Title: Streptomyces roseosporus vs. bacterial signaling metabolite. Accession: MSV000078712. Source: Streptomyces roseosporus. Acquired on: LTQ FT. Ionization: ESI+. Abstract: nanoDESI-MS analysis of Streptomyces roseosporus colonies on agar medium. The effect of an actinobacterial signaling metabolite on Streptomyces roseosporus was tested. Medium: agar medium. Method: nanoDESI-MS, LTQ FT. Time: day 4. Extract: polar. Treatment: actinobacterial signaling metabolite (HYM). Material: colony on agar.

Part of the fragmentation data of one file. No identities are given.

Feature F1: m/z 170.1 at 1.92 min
0-10%: 155.0,143.0,124.0,86.0
10-30%: 153.1,152.2,141.1,125.1
70-100%: 142.1

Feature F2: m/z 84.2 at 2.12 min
0-10%: 56.9
10-30%: 80.9,74.9,62.7,54.9
30-70%: 80.3,56.0
70-100%: 71.8

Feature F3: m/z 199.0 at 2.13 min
0-10%: 154.0
10-30%: 180.9,162.9
70-100%: 179.9

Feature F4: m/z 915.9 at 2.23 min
0-10%: 899.2,891.9,877.2,872.4,855.7,855.0,847.0,842.6,770.7
10-30%: 898.3,885.2,870.1,825.4
70-100%: 897.4,896.4

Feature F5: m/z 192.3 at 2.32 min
0-10%: 162.2,151.8,124.9
10-30%: 183.2,174.9,149.8
30-70%: 172.9
70-100%: 173.9

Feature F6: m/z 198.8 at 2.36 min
0-10%: 154.0
10-30%: 181.0,162.9
70-100%: 180.0

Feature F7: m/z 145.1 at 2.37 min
0-10%: 115.0,69.1,58.9
10-30%: 108.9,96.9,85.0
30-70%: 98.7
70-100%: 126.9

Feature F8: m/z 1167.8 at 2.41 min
0-10%: 1152.4,1143.2,1096.0,1071.9,916.2
10-30%: 1150.1,1148.1,1147.2,1146.2,1144.0,1137.4,1136.0,1118.7,1117.7,1051.5,1010.4,958.3
30-70%: 1145.6,1145.0,1052.9,1025.6
70-100%: 1050.5

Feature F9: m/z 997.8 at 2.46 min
0-10%: 952.9,654.2,445.5
10-30%: 982.4,975.2,949.5,948.0,937.0,935.0,924.9,816.2,684.4,677.5,655.2,530.9,526.5,519.6,501.5
30-70%: 980.1,977.6
70-100%: 979.3,978.4

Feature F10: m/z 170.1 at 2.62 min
0-10%: 153.0,133.1,122.9,109.1,95.0
10-30%: 141.0,69.9
30-70%: 151.9
70-100%: 151.0

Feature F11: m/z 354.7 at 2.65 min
0-10%: 355.0,320.3,301.3,241.1
10-30%: 338.2
30-70%: 319.3
70-100%: 337.2,336.3

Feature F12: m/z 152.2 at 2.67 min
0-10%: 141.9,134.0,131.1,109.9,106.9,88.9
10-30%: 140.1,133.0,123.0,108.9
30-70%: 134.9,130.5
70-100%: 139.3

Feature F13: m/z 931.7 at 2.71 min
0-10%: 917.4,735.0,494.6,467.4
10-30%: 914.8,913.8
30-70%: 912.8
70-100%: 911.8

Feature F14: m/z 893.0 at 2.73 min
0-10%: 880.0,878.0,869.0,865.4,862.4,855.5,848.4,847.4,846.3,844.5,663.2
10-30%: 876.5,874.9,861.5,845.8,845.1,449.4
30-70%: 875.6,874.3,863.5,843.5
70-100%: 873.4

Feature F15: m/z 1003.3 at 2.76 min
0-10%: 987.6,956.4,951.4,948.2
10-30%: 979.8,974.2,948.9,945.5,944.0,929.7,927.3,920.6,873.8,831.2
30-70%: 985.3,984.0,975.4,969.5,959.2,947.4,938.4
70-100%: 986.2

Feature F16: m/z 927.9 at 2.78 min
0-10%: 911.8,860.5,847.9,835.1,642.3
10-30%: 912.9,910.6,910.0,904.3,897.8,896.4,887.5,883.2,878.8,875.1,865.5,864.4,858.2,781.0,690.6
70-100%: 909.5,908.4

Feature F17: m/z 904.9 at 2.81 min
0-10%: 868.1,855.4,843.5,842.5,789.4,609.6
10-30%: 891.1,886.7,882.8,880.8,873.3,857.8,852.9,841.3
30-70%: 887.3,886.1,875.3
70-100%: 885.4

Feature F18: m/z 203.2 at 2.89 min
0-10%: 193.0,188.9,174.1,167.0,156.0,145.1,133.1,129.0,121.0,113.0
10-30%: 193.7,190.3,186.0,161.1,160.1,157.0,147.0,146.1,143.0
30-70%: 194.5,184.1
70-100%: 184.9

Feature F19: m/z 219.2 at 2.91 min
0-10%: 204.3,199.5,197.6,191.0,189.0,163.1,162.1,90.1
10-30%: 206.3,203.2,183.2,177.0,176.3,175.2,159.0,149.1,145.1,135.1
30-70%: 210.6,209.4
70-100%: 201.0,200.1

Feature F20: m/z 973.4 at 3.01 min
0-10%: 951.6,926.0
10-30%: 958.8,956.6,952.2,947.3,935.7,929.9,927.9,912.7,906.6,905.2,904.0,897.7,866.0,734.1
30-70%: 956.0,949.5,927.0
70-100%: 954.6,953.9,953.3

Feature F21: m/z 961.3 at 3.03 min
0-10%: 880.7
10-30%: 939.2,938.0,937.3,924.0,916.3,915.6,907.4,903.6,893.7,892.7,887.7,883.4,879.7,846.7,824.2,682.1
30-70%: 943.5,941.9,899.8
70-100%: 942.6,941.3

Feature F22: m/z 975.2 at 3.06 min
10-30%: 957.8,946.6,943.0,940.6,937.7,932.9,930.6,930.1,929.4,926.5,919.5,914.9,914.1,913.0,907.2,906.6
30-70%: 957.2,955.4,939.3,928.0,913.6
70-100%: 956.3

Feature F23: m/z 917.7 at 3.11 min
0-10%: 894.4,893.6,882.0,880.9,861.5,858.1,771.1
10-30%: 900.4,899.8,899.2,848.7
70-100%: 898.4

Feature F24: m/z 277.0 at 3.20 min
0-10%: 245.0,242.0,212.1,210.1
10-30%: 259.1,243.0,231.0
30-70%: 244.0
70-100%: 258.0

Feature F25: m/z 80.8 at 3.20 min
10-30%: 60.9
30-70%: 78.9
70-100%: 69.9

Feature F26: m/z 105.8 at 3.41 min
0-10%: 90.6,87.0
10-30%: 93.7,84.8
70-100%: 96.0,77.9

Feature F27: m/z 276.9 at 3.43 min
0-10%: 245.0,242.0,212.0
10-30%: 259.0,243.1,231.0
30-70%: 244.0
70-100%: 258.0

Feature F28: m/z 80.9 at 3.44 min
10-30%: 60.9
30-70%: 78.9
70-100%: 69.8

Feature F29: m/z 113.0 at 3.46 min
0-10%: 96.0,75.2,69.9
10-30%: 56.7
30-70%: 96.8
70-100%: 74.0

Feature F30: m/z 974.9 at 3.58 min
0-10%: 922.9
10-30%: 953.9,950.3,947.6,946.6,942.0,937.6,927.1,924.6,915.2,909.7,902.5,898.5,837.1,827.6
30-70%: 958.2,957.2,956.7,956.1,951.8,929.6
70-100%: 955.3

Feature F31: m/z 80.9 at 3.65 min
30-70%: 78.8,60.8
70-100%: 69.8

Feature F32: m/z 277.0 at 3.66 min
0-10%: 245.0,212.0
10-30%: 259.0,243.0,231.0
30-70%: 244.0
70-100%: 258.1

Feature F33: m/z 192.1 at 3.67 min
0-10%: 183.0
10-30%: 174.9,173.0,149.8
30-70%: 122.7
70-100%: 173.9

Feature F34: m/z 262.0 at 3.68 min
0-10%: 243.1,230.1,132.9
10-30%: 244.0,85.9
70-100%: 245.0,131.9

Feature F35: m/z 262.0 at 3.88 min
0-10%: 243.1,132.9
10-30%: 244.0,85.9
70-100%: 245.0,132.0

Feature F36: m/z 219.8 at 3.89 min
0-10%: 210.0,204.0,175.1,174.1,161.1,150.8,149.1,145.0,102.0
10-30%: 203.1,190.9,188.9,177.1,176.1,172.9,158.9,130.1,119.0
30-70%: 202.0,89.9
70-100%: 201.0

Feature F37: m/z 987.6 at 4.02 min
0-10%: 966.9,937.3,927.4,836.5,779.7,551.5,523.3,518.0,507.7,483.7,478.5,477.4,468.4,453.5,440.4
10-30%: 951.7,942.9,494.5
30-70%: 970.9,969.9,969.0
70-100%: 968.0

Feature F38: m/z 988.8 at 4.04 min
10-30%: 537.7,535.5,519.4,508.5,507.5,506.4,505.4,504.6,494.5,490.6,481.6,480.5,479.4,465.5,463.4
30-70%: 971.9,969.8,509.5,495.5,493.5
70-100%: 970.9,968.9

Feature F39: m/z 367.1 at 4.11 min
0-10%: 358.4,332.3,331.3
10-30%: 350.3
30-70%: 349.3,203.9,202.9
70-100%: 348.3

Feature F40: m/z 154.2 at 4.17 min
0-10%: 126.0,124.0,110.0,99.0,96.0,83.0,71.9,69.9
10-30%: 138.0,137.0,112.0,111.0,107.0,96.9,93.0,81.0
30-70%: 135.9,127.1,124.9,109.0,94.9
70-100%: 134.9

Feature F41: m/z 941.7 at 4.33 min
10-30%: 925.1,924.4,895.8,506.5,504.5,492.6,490.4,478.5,477.6,476.7,472.7,465.6,464.6,463.5,462.5,461.3,450.5,448.4,436.5
30-70%: 923.9,921.7
70-100%: 922.8

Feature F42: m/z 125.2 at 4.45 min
0-10%: 121.8,113.5,103.8,97.0,83.9,82.9,82.0,81.0
10-30%: 112.9,108.0
30-70%: 106.9,105.8
70-100%: 84.8

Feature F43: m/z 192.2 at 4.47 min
0-10%: 182.0,179.3,162.9,162.0,122.8,118.9
10-30%: 183.0,174.9
30-70%: 173.0,149.8
70-100%: 173.9

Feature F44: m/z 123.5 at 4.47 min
0-10%: 111.9,110.4,82.7,79.9,66.9,56.9
10-30%: 123.9,114.2,104.8,100.0,94.9
30-70%: 113.5,111.3,102.2,81.8,80.9
70-100%: 105.8

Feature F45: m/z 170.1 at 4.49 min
0-10%: 153.0
10-30%: 141.0,69.8
30-70%: 150.9
70-100%: 151.9

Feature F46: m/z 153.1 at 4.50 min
0-10%: 145.8,142.9,127.0,109.0,107.4,96.0,95.0,80.9
10-30%: 134.9,122.0
30-70%: 124.0
70-100%: 133.9

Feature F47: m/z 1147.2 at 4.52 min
0-10%: 1124.0,1123.5,1117.4,1113.8,1103.6,1101.7,931.5,877.4,865.4,859.3,743.4
10-30%: 1129.5,1128.5,1125.9,1124.6,1111.6,1110.5,908.4,895.5,876.4,858.4
70-100%: 894.4

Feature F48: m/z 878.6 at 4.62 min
0-10%: 850.5,848.3,841.4,833.4,831.6,830.5,663.3,580.3
10-30%: 860.5,849.4,847.4
30-70%: 829.4
70-100%: 859.4

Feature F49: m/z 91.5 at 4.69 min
0-10%: 89.2,62.9,55.9
10-30%: 72.3,71.4,70.4
30-70%: 87.9,80.3,73.0
70-100%: 79.2,73.9,60.9

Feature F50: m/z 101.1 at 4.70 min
0-10%: 89.4,72.0,58.9,54.9
10-30%: 81.9,72.8
70-100%: 82.8

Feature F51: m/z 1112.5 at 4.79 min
0-10%: 1095.7,1093.6,1088.8,1065.1,1062.5,1060.9,1024.6,1011.6,994.5,976.0,963.9
10-30%: 1089.5,1081.1,1078.6,1063.1,1061.6,1052.6
30-70%: 1079.7,1079.2
70-100%: 1091.2,1090.4

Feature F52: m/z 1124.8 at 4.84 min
10-30%: 1108.8,1108.1,1104.1,1101.1,1096.2,1092.3,1077.5,1076.9,1076.1,1065.7,1059.4,1056.2,1028.4,941.9,907.5
30-70%: 1105.4,1103.5,1102.1,1094.1,1091.0
70-100%: 1093.5,1091.6

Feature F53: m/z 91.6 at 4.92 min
0-10%: 73.0
10-30%: 87.8,80.3,70.0,61.0
30-70%: 79.0
70-100%: 73.7

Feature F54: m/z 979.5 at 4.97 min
0-10%: 944.2,933.5,928.1,918.5,866.4,850.3,848.9,781.0,663.5
10-30%: 963.0,959.6,957.3,952.7,946.3,934.2,909.5,869.4,861.4
30-70%: 947.4,910.3,842.9
70-100%: 960.6

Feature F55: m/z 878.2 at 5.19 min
0-10%: 861.3,850.5,841.4,830.5,681.3,663.3,580.3
10-30%: 860.4,849.5,848.5,847.3,828.6
30-70%: 858.6,829.4
70-100%: 859.4

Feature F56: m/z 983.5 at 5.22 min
0-10%: 961.0,958.7,946.2,936.9,863.4,853.4,833.6,833.1,829.4,816.6
10-30%: 968.2,966.2,959.8,953.8,951.9,939.6,937.6,928.0,900.6
30-70%: 965.4,963.4
70-100%: 964.4

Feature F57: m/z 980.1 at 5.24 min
0-10%: 937.4,917.1,765.5
10-30%: 962.6,961.5,960.1,956.8,949.5,944.6,932.8,911.0,910.5,890.0,871.3,864.8,807.9
30-70%: 948.9,947.0,945.4,934.2,930.2
70-100%: 960.9

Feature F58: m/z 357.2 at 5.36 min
0-10%: 328.1,312.0,297.0,284.9,283.9,269.1,229.0,228.0,227.0,189.2,147.1
10-30%: 340.3,311.0,290.0,288.0,197.3,177.0,164.9
30-70%: 339.1,338.2,288.9
70-100%: 188.6

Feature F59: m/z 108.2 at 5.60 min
0-10%: 108.5,96.5,89.9
10-30%: 104.9,96.0
30-70%: 91.0,79.9
70-100%: 81.0,79.0,66.9

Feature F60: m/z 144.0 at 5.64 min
0-10%: 123.0
10-30%: 134.5,125.9,122.4,119.9,100.9,97.9
30-70%: 131.4,124.9,101.9
70-100%: 96.9

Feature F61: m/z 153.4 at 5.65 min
0-10%: 139.0,123.1,94.0,80.9,57.0
10-30%: 143.6,136.0,129.8,124.1,107.0,97.0,95.0,93.0,70.0
30-70%: 140.8,134.0,125.0,111.9,111.0,109.9,108.9
70-100%: 134.9

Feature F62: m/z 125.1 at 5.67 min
0-10%: 95.0,81.1,79.0
10-30%: 106.9,97.1,82.9
70-100%: 92.9

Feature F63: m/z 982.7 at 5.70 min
0-10%: 967.0,959.4,945.1,922.9,914.8,892.0,861.4,846.2,805.9
10-30%: 958.1,954.3,953.4,949.2,946.8,945.9,936.8,934.6,896.8,852.2
30-70%: 965.5
70-100%: 964.5,963.4
